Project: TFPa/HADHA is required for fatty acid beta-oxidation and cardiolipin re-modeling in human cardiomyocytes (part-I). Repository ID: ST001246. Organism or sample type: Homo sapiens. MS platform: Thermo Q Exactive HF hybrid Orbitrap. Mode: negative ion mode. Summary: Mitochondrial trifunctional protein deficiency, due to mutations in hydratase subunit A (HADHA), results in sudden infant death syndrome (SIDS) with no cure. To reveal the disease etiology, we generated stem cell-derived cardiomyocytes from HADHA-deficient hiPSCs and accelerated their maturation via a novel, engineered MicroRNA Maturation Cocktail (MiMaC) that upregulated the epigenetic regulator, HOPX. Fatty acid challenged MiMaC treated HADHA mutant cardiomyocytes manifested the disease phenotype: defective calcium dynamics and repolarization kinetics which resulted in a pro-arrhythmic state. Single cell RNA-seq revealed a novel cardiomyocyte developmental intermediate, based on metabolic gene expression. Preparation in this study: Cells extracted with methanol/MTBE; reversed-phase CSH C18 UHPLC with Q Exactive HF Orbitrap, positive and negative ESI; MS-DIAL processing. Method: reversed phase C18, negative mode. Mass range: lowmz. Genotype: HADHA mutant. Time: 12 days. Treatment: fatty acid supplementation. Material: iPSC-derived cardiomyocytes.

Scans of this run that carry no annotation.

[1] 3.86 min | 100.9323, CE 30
100.932 (100), 72.918 (1)

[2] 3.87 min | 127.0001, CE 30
116.542 (100), 101.532 (98)

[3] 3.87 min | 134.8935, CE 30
134.894 (100), 99.925 (1)

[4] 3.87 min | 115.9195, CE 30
115.920 (100), 99.924 (16), 89.013 (50)

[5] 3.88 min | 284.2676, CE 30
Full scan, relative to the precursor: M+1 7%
284.268 (100), 178.910 (1), 178.824 (1), 121.038 (1), 71.065 (1)

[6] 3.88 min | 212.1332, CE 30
212.136 (8), 156.011 (18), 148.112 (100), 146.096 (44), 141.000 (28), 136.043 (22), 92.049 (29)

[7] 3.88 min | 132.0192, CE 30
94.110 (21), 91.029 (38), 77.013 (100)

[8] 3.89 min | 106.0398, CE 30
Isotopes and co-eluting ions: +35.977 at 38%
106.040 (100), 93.282 (3), 87.293 (4)

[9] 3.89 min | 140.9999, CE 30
100.047 (100), 91.687 (84)

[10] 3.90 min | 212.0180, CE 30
156.011 (22), 148.112 (100), 146.096 (47), 141.000 (31), 136.043 (22), 92.049 (30)

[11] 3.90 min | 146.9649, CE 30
103.190 (100), 95.915 (79)

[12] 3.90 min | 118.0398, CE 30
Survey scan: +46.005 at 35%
118.040 (100), 100.925 (15), 98.033 (8), 91.029 (44), 73.086 (9)

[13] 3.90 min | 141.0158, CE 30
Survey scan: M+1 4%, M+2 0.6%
141.020 (100), 126.432 (26), 125.401 (27), 106.321 (28)

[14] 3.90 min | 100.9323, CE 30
100.932 (100), 92.667 (1), 72.550 (1)

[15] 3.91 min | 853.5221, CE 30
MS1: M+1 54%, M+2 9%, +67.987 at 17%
771.519 (55), 281.249 (100), 279.233 (85), 152.995 (6)

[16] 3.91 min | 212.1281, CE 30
156.011 (20), 148.112 (100), 146.097 (47), 141.000 (30), 136.043 (25), 92.049 (30)

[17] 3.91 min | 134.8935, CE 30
134.894 (100), 99.924 (1)

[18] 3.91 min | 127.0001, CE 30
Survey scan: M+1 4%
115.716 (78), 109.062 (88), 103.678 (100), 83.257 (90)

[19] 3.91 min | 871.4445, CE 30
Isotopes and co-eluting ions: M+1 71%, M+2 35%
871.445 (100), 853.433 (11), 835.424 (2), 721.601 (1), 573.201 (1), 571.180 (1), 556.801 (1), 522.247 (1), 518.183 (1), 501.173 (16), 499.157 (14), 381.174 (2), 331.266 (1), 309.235 (1), 281.249 (6), 279.233 (2), 238.877 (1), 237.933 (1), 236.927 (12), 235.919 (5), 209.022 (1), 205.907 (2), 196.894 (23), 181.907 (2), 180.900 (7), 179.892 (10), 178.883 (4), 164.905 (1), 152.995 (23), 150.979 (6), 116.927 (6), 115.920 (4), 102.099 (1), 99.924 (4), 96.969 (2), 78.958 (18)

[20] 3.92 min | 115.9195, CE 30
115.919 (100), 91.867 (9), 89.013 (60)

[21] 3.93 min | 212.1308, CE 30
156.011 (20), 148.112 (100), 146.097 (46), 141.000 (31), 136.043 (23), 134.027 (6), 92.049 (30)

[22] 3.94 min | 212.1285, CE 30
156.011 (20), 148.112 (100), 146.096 (47), 141.001 (31), 136.043 (25), 134.027 (6), 92.049 (33)

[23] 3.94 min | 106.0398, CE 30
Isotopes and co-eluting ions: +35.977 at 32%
106.040 (100), 103.256 (3)

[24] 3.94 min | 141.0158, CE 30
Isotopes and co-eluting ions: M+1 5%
141.020 (100), 132.735 (43), 129.674 (40), 123.559 (42), 107.236 (41), 88.381 (45), 84.539 (41)

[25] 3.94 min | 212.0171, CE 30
156.012 (20), 148.112 (100), 146.096 (39), 141.000 (25), 136.043 (20), 92.049 (29)

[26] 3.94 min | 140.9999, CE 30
114.008 (100), 98.955 (89)

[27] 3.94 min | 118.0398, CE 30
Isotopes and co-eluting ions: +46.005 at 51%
118.040 (100), 100.925 (10), 91.029 (44), 82.937 (10)

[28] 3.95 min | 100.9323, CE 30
101.059 (1), 100.932 (100), 100.912 (1), 99.925 (75)

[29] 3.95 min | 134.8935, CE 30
134.894 (100), 99.925 (3)

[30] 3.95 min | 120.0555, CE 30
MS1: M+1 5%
120.055 (100), 116.266 (6), 93.819 (7)

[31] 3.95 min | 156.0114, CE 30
156.011 (100), 129.044 (2), 101.013 (2), 92.049 (42), 79.980 (2), 78.972 (1)

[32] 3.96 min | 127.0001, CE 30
114.444 (77), 86.770 (100)

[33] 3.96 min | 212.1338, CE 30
212.134 (6), 156.012 (22), 148.112 (100), 146.096 (47), 141.000 (31), 136.043 (21), 134.027 (5), 92.049 (31)

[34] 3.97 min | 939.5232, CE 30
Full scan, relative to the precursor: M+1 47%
857.520 (100), 553.279 (10), 391.226 (8), 303.233 (27), 297.040 (3), 255.233 (36), 241.012 (27), 223.000 (5), 152.995 (11), 78.958 (10)

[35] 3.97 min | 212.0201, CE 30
156.012 (23), 148.112 (100), 146.097 (40), 141.000 (27), 136.043 (21), 92.049 (28)

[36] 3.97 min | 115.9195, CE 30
115.920 (100), 99.925 (21), 89.013 (28)

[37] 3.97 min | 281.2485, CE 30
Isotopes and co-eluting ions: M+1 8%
281.249 (100), 220.703 (1)

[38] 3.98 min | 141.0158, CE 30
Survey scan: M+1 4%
102.269 (100)

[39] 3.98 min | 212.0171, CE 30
156.012 (21), 148.112 (100), 146.097 (46), 141.001 (29), 136.043 (21), 134.027 (6), 92.049 (31)

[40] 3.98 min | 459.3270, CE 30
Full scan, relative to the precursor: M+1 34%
459.327 (100), 390.098 (1)
